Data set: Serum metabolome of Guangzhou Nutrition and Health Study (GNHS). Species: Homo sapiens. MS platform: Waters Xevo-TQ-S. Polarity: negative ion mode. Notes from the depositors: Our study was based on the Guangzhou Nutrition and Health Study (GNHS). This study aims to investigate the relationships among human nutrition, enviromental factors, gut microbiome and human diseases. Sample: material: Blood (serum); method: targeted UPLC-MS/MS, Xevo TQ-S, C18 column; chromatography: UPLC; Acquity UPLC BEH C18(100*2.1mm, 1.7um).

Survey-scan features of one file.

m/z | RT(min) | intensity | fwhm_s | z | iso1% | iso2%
222.000 | 4.81 | 1.9e4 | 1 | - | - | -
286.000 | 4.92 | 3.2e4 | 5 | - | - | -
287.000 | 4.93 | 1.0e4 | 1 | - | - | -
286.900 | 4.93 | 6.2e3 | 2 | - | - | -
222.000 | 5.05 | 7.5e3 | 2 | - | - | -
